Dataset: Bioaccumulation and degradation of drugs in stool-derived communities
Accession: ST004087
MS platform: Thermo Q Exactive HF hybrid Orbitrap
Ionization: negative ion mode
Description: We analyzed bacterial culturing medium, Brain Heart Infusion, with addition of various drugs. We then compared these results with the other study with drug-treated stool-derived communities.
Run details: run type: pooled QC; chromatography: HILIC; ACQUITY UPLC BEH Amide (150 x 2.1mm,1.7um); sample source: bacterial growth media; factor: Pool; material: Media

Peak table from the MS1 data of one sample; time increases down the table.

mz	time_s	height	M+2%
114.019	174	4.2e5	-
371.157	174	3.3e5	-
405.071	174	3.1e5	-
373.066	174	3.0e5	-
191.006	174	3.0e5	-
133.027	174	2.9e5	-
301.044	174	2.2e5	-
543.243	174	2.0e5	-
166.965	174	1.9e5	-
336.168	174	1.8e5	-
71.013	174	1.2e5	-
191.011	175	5.6e5	-
202.083	175	5.5e5	-
308.162	175	5.0e5	-
443.632	175	4.7e5	-
197.894	175	4.3e5	-
257.126	175	3.7e5	-
185.056	175	3.2e5	-
264.147	175	3.2e5	-
178.884	175	3.0e5	-
559.238	175	2.4e5	-
314.906	175	2.1e5	-
204.015	175	1.7e5	-
400.232	175	1.5e5	-
443.191	175	1.2e5	-
322.045	175	1.1e6	-
483.294	175	9.9e5	-
196.950	175	8.7e5	-
342.144	175	6.8e5	-
303.131	175	5.8e5	-
158.925	175	4.5e5	-
294.928	175	3.9e5	-
257.114	175	3.7e5	-
301.188	175	3.1e5	-
164.956	175	3.0e5	-
401.108	175	2.8e5	-
376.136	175	2.5e5	-
331.055	175	2.3e5	-
355.103	175	2.3e5	-
272.089	175	2.2e5	-
277.033	175	2.0e5	-
412.113	175	2.0e5	-
97.238	175	1.9e5	-
310.152	175	1.9e5	-
262.105	175	1.8e5	-
96.701	175	1.7e5	-
112.936	175	1.7e5	-
401.215	175	1.5e5	-
364.065	175	1.5e5	-
91.018	175	1.3e5	-
170.990	175	1.2e5	-
460.028	175	4.8e5	-
210.962	175	3.8e5	-
358.066	175	2.7e5	-
216.928	175	2.7e5	-
251.115	175	2.1e5	-
332.110	175	1.6e5	-
300.049	176	3.6e5	-
85.028	176	2.7e5	-
406.076	176	1.6e5	-
199.001	176	1.4e5	-
190.973	176	1.2e6	-
274.105	176	7.3e5	-
369.058	176	7.0e5	-
383.059	176	4.3e5	-
433.157	176	3.0e5	-
423.163	176	2.9e5	-
404.131	176	2.2e5	-
330.071	176	2.2e5	-
432.103	176	1.2e5	-
268.055	177	5.6e5	-
673.270	177	4.7e5	-
543.171	177	4.2e5	-
362.121	177	3.6e5	-
328.174	177	3.1e5	-
293.099	177	2.9e5	-
248.077	177	1.5e5	-
469.278	177	1.2e6	-
309.132	177	1.1e6	-
174.101	177	1.0e6	-
308.099	177	1.0e6	-
246.073	177	9.8e5	-
445.193	177	9.7e5	-
188.067	177	9.6e5	-
393.222	177	9.5e5	-
619.305	177	8.4e5	-
180.148	177	8.1e5	-
567.334	177	7.6e5	-
259.105	177	7.4e5	-
266.088	177	7.3e5	-
156.077	177	7.1e5	-
155.059	177	5.1e5	-
89.024	177	4.5e5	-
444.246	177	4.1e5	-
93.045	177	3.4e5	-
420.174	177	2.8e5	-
387.152	177	2.6e5	-
673.318	177	2.2e5	-
137.035	177	2.0e5	-
531.279	177	2.0e5	-
110.072	177	1.8e5	-
307.115	177	1.6e5	-
173.746	177	1.5e5	-
375.152	177	1.4e5	-
176.056	178	1.2e6	-
331.199	178	1.1e6	-
242.151	178	8.2e5	-
195.051	178	6.8e5	-
115.920	178	6.6e5	-
292.115	178	6.3e5	-
145.065	178	6.1e5	-
190.072	178	5.8e5	-
345.214	178	5.8e5	-
239.115	178	4.9e5	-
280.104	178	4.5e5	-
289.116	178	4.1e5	-
472.205	178	4.0e5	-
236.077	178	3.6e5	-
505.179	178	3.0e5	-
376.102	178	2.9e5	-
367.136	178	2.8e5	-
379.136	178	2.1e5	-
372.225	178	2.1e5	-
430.231	178	2.1e5	-
351.141	178	2.0e5	-
175.072	178	1.8e5	-
455.263	178	1.8e5	-
402.236	178	1.6e5	-
132.923	178	1.6e5	-
114.055	178	1.3e5	-
423.665	178	1.3e5	-
108.056	178	1.3e5	-
459.258	178	1.2e5	-
333.142	178	1.3e6	-
373.209	178	1.3e6	-
116.928	178	1.2e6	-
211.083	178	1.2e6	-
243.062	178	1.0e6	-
215.067	178	7.8e5	-
68.995	178	7.7e5	-
171.041	178	7.4e5	-
388.148	178	7.1e5	-
287.173	178	6.7e5	-
145.129	178	6.6e5	-
290.100	178	6.5e5	-
189.051	178	5.2e5	-
153.148	178	4.9e5	-
358.210	178	4.6e5	-
325.162	178	4.6e5	-
162.040	178	4.5e5	-
406.220	178	4.5e5	-
320.110	178	3.9e5	-
61.987	178	3.6e5	-
492.294	178	3.4e5	-
359.194	178	3.3e5	-
361.137	178	3.2e5	-
250.093	178	3.2e5	-
444.174	178	2.8e5	-
331.126	178	2.8e5	-
388.220	178	2.7e5	-
305.018	178	2.7e5	-
367.173	178	2.7e5	-
516.279	178	2.6e5	-
276.084	178	2.6e5	-
332.032	178	2.5e5	-
420.235	178	2.5e5	-
340.163	178	2.4e5	-
248.089	178	2.3e5	-
485.200	178	2.2e5	-
206.067	178	1.9e5	-
408.199	178	1.9e5	-
296.137	178	1.9e5	-
349.137	178	1.9e5	-
487.252	178	1.8e5	-
135.029	178	1.7e5	-
391.148	178	1.6e5	-
145.061	178	1.5e5	-
432.174	178	1.5e5	-
425.179	178	1.5e5	-
474.257	178	1.4e5	-
432.247	178	1.3e5	-
318.167	178	1.2e5	-
429.247	178	1.2e5	-
180.059	178	1.2e5	-
244.142	178	1.4e6	-
460.224	178	5.6e5	-
337.126	178	4.8e5	-
245.089	178	3.0e5	-
382.174	178	2.8e5	-
460.242	178	2.6e5	-
317.183	178	2.3e5	-
318.094	178	2.2e5	-
326.147	178	2.0e5	-
357.104	178	1.8e5	-
395.131	178	1.7e5	-
293.049	178	1.6e5	-
314.055	178	1.5e5	-
390.116	178	1.5e5	-
479.200	178	1.4e5	-
344.194	178	1.3e5	-
377.132	178	1.2e5	-
283.105	179	1.3e6	-
491.164	179	9.2e5	-
348.105	179	5.6e5	-
497.102	179	4.0e5	-
365.120	179	2.6e5	-
314.112	179	1.6e5	-
247.057	179	1.4e6	-
282.121	179	1.1e6	-
245.126	179	8.0e5	-
519.158	179	3.1e5	-
660.809	179	3.0e5	-
317.110	179	2.6e5	-
242.078	179	2.1e5	-
312.132	179	1.3e5	-
306.094	179	1.2e5	-
294.083	180	9.2e5	-
274.152	180	6.1e5	-
229.047	180	3.1e5	-
462.185	180	2.8e5	-
217.119	180	2.8e5	-
316.115	180	2.5e5	-
532.238	180	2.5e5	-
490.180	180	2.2e5	-
681.178	180	1.8e5	-
540.172	180	1.6e5	-
116.071	180	8.4e5	-
201.051	180	5.4e5	-
345.178	180	4.5e5	-
317.147	180	4.5e5	-
374.132	180	3.0e5	-
224.067	180	2.9e5	-
404.143	180	2.9e5	-
304.526	180	2.1e5	-
414.284	180	1.6e5	-
704.239	180	1.5e5	-
538.706	180	1.3e5	-
302.147	181	6.1e5	10
230.126	181	5.5e5	-
268.105	181	3.8e5	-
521.739	181	3.0e5	-
610.060	181	1.8e5	-
386.277	181	1.4e5	-
336.042	181	1.2e5	-
202.119	181	1.4e6	-
269.089	181	5.7e5	-
335.157	181	5.2e5	-
191.064	181	3.9e5	-
104.034	181	2.8e5	-
303.168	181	2.2e5	-
652.343	181	2.2e5	-
361.045	181	1.8e5	-
161.093	181	1.6e5	-
359.169	181	1.4e5	-
513.124	181	1.4e5	-
228.062	181	1.3e5	-
301.163	181	6.1e5	-
260.137	181	4.8e5	-
273.157	181	4.6e5	-
395.241	181	4.3e5	-
324.529	181	3.9e5	-
203.103	181	3.5e5	-
191.009	181	3.5e5	-
616.296	181	1.5e5	-
620.218	181	1.4e5	-
476.164	181	1.3e5	-
260.125	182	1.4e6	-
191.069	182	8.6e5	-
288.132	182	3.5e5	-
589.280	182	2.3e5	-
287.147	182	1.9e5	-
184.001	182	1.6e5	-
191.006	182	1.5e5	-
477.148	182	1.3e5	-
259.141	182	7.4e5	-
402.200	182	7.3e5	-
333.060	182	5.9e5	-
405.127	182	1.4e5	-
319.037	182	1.3e5	-
307.151	183	1.1e6	-
621.201	183	5.4e5	-
515.320	183	3.4e5	-
361.173	183	3.3e5	-
389.168	183	2.2e5	-
360.189	183	2.1e5	-
190.969	183	6.7e5	-
549.180	183	4.7e5	-
578.689	183	2.8e5	-
324.037	183	2.6e5	-
388.184	183	2.6e5	-
606.075	183	1.8e5	-
564.180	183	1.7e5	-
347.157	184	4.0e5	-
375.152	184	1.7e5	-
338.067	184	1.7e5	-
113.936	184	5.5e5	-
344.040	184	2.7e5	-
158.978	184	5.5e5	23
191.029	184	3.6e5	-
195.859	184	2.1e5	-
291.794	184	1.8e5	-
191.035	184	1.5e5	-
79.956	184	1.2e5	-
196.923	185	1.0e6	-
210.904	185	7.3e5	-
288.987	185	5.6e5	-
196.885	185	3.3e5	-
97.959	185	2.8e5	-
353.899	185	1.9e5	-
196.931	185	1.7e5	-
195.926	185	1.6e5	-
176.916	185	1.3e5	-
116.071	185	9.5e5	-
191.065	185	6.0e5	-
282.157	185	4.0e5	-
216.909	185	3.4e5	-
356.990	185	2.2e5	-
259.023	186	3.1e5	-
421.076	186	2.4e5	-
458.030	186	1.5e5	-
350.103	186	4.5e5	-
301.199	186	1.8e5	-
68.995	186	6.1e5	-
273.193	186	2.8e5	-
457.539	187	2.6e5	-
530.295	187	1.4e5	-
477.541	188	2.7e5	-
457.047	188	1.5e5	-
87.008	188	2.9e5	-
477.050	188	2.7e5	-
497.053	189	1.5e5	-
112.963	189	1.3e5	-
111.008	190	1.2e6	-
116.071	190	9.0e5	-
187.941	192	3.0e5	-
116.928	192	1.1e6	-
61.987	192	4.8e5	-
96.969	192	1.4e6	-
232.931	192	1.7e5	-
191.067	193	4.0e5	-
190.968	193	2.2e5	-
96.969	194	1.3e6	-
116.928	194	1.1e6	-
89.024	194	4.0e5	-
112.962	194	1.3e5	-
68.995	195	5.9e5	-
61.987	196	5.5e5	-
124.040	196	1.8e5	-
116.928	196	1.2e6	-
116.071	197	8.5e5	-
118.050	197	4.6e5	-
190.972	197	2.8e5	-
191.069	197	2.5e5	-
242.944	197	1.5e5	-
320.887	197	1.2e5	-
289.937	199	2.4e5	-
116.928	201	1.3e6	-
96.969	201	1.1e6	-
61.987	201	6.3e5	-
118.050	201	4.3e5	-
121.029	201	3.1e5	-
133.013	201	1.5e5	-
111.008	202	4.1e5	-
96.969	202	1.1e6	-
191.066	202	1.9e5	-
180.973	203	3.3e5	-
124.040	203	2.3e5	-
75.008	203	1.4e5	-
111.008	205	3.4e5	-
118.050	205	4.5e5	-
89.024	205	4.4e5	-
121.029	205	2.7e5	-
100.933	206	6.6e5	-
61.987	207	8.0e5	-
115.920	207	8.0e5	-
112.963	207	1.9e5	-
100.933	208	9.2e5	-
61.987	208	7.9e5	-
113.006	208	2.0e5	-
144.923	208	6.1e5	-
115.920	208	1.0e6	-
191.070	209	1.4e5	-
226.978	209	1.4e5	-
61.987	209	8.0e5	-
273.943	209	1.7e5	-
115.920	210	1.3e6	-
100.933	210	1.2e6	-
96.969	211	1.0e6	-
68.995	211	1.0e6	-
61.987	211	8.6e5	-
173.926	211	5.3e5	-
171.910	211	4.8e5	-
99.925	212	3.5e5	-
111.008	213	2.2e5	-
112.963	213	1.9e5	-
190.972	213	1.2e5	-
144.923	214	9.7e5	-
196.894	215	3.3e5	-
144.923	216	1.2e6	-
164.956	217	2.7e5	-
